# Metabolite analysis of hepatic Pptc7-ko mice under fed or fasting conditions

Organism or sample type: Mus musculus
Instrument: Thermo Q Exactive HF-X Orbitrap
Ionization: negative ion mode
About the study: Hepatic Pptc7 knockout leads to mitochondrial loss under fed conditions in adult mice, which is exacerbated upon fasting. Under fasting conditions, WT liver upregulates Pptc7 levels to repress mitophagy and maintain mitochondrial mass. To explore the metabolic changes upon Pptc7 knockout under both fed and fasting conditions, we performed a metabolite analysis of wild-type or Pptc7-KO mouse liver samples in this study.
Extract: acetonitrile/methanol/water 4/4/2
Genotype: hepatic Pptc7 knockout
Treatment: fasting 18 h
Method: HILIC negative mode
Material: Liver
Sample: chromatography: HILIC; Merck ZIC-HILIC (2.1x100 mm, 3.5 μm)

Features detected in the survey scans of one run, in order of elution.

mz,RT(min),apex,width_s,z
136.9904,21.35,2.2e6,18,-
124.0065,21.35,1.3e6,4,-
140.9077,21.39,8.7e5,3,-
154.8759,21.40,1.5e6,15,-
172.8100,21.40,8.1e5,10,-
79.9564,21.41,1.6e6,5,-
114.9354,21.42,1.2e6,7,-
76.9690,21.46,7.8e5,8,-
140.9075,21.50,8.2e5,13,-
124.0007,21.52,1.2e6,15,-
155.0366,21.54,6.7e5,18,-
73.0285,21.56,1.5e6,24,-
120.0374,21.56,1.1e6,8,-
155.1246,21.56,8.4e5,11,-
135.9702,21.62,8.0e5,15,-
136.9904,21.63,1.6e6,4,-
112.0507,21.63,8.3e5,20,-
76.9690,21.65,7.4e5,6,-
120.0374,21.66,9.4e5,8,-
112.9847,21.69,8.0e5,7,-
112.9847,21.77,1.0e6,6,-
76.9690,21.81,6.6e5,7,-
96.0082,21.83,7.3e5,52,-
116.0245,21.85,1.3e6,105,-
120.0374,21.86,8.1e5,7,-
140.9855,21.87,7.7e5,11,-
140.9077,21.90,7.3e5,14,-
101.0599,21.90,6.6e5,25,-
91.0292,21.93,1.5e6,70,-
98.9482,21.95,1.5e6,15,-
116.0246,21.95,1.4e6,11,-
120.0375,21.95,7.6e5,12,-
84.9502,21.96,1.6e6,21,-
167.9311,21.96,1.4e6,319,-
197.9628,21.97,9.5e5,12,-
126.9043,21.98,1.1e6,69,-
158.9111,22.00,1.1e6,77,-
162.9817,22.01,2.6e6,68,-
116.9276,22.01,9.5e5,34,-
160.9108,22.02,1.0e6,77,1
73.0285,22.05,2.9e6,31,-
124.0008,22.05,1.9e6,27,1
76.9691,22.05,8.0e5,11,-
84.9502,22.06,2.1e6,3,-
112.0508,22.06,1.2e6,63,-
317.9024,22.06,7.6e5,6,-
91.0292,22.07,1.8e6,8,-
119.9461,22.07,1.1e6,17,-
232.6943,22.08,3.0e6,2,-
154.8760,22.08,1.8e6,2,-
310.5472,22.08,1.4e6,3,-
292.5670,22.08,1.4e6,3,-
155.1244,22.08,8.7e5,4,-
172.8101,22.08,8.1e5,2,-
146.8497,22.08,8.0e5,3,-
208.9343,22.09,6.2e6,12,-
233.1589,22.09,1.3e6,2,-
288.9092,22.09,8.6e5,12,-
155.1282,22.09,7.4e5,2,-
437.8583,22.09,6.9e5,49,-
311.2631,22.09,6.8e5,2,-
210.9314,22.10,2.4e6,13,-
286.9123,22.11,2.0e6,13,-
452.8723,22.11,1.2e6,38,-
311.9561,22.11,9.4e5,21,-
278.9305,22.11,9.2e5,23,-
236.9257,22.11,8.8e5,13,-
574.8037,22.12,2.0e6,32,1
130.9565,22.12,1.8e6,19,-
472.8255,22.12,1.1e6,28,-
590.7611,22.12,9.5e5,15,-
394.8474,22.12,9.4e5,47,-
174.9541,22.13,5.2e6,40,-
136.9352,22.13,8.9e5,8,-
140.9854,22.13,8.6e5,16,-
313.8979,22.14,5.2e6,22,1
295.8875,22.14,4.9e6,20,-
448.8464,22.14,4.6e6,11,1
490.8026,22.14,3.5e6,14,1
550.7698,22.14,3.5e6,12,1
336.8987,22.14,3.3e6,16,1
512.7844,22.14,1.9e6,23,-
314.8949,22.14,1.8e6,19,-
296.8846,22.14,1.6e6,22,-
628.7470,22.14,1.3e6,11,1
276.8770,22.14,1.3e6,15,-
156.9435,22.14,1.3e6,39,-
335.9026,22.14,8.2e5,15,-
295.8955,22.14,7.2e5,20,-
650.7834,22.14,6.8e5,6,1
436.8041,22.14,6.5e5,33,-
688.7132,22.14,6.4e5,12,1
572.8060,22.15,6.6e6,32,1
294.9423,22.15,6.0e6,29,1
512.8389,22.15,5.5e6,47,1
233.1538,22.15,1.9e6,4,-
232.6928,22.15,1.7e6,2,-
76.9690,22.15,1.7e6,8,-
311.2551,22.15,1.0e6,4,-
293.2144,22.15,9.5e5,3,-
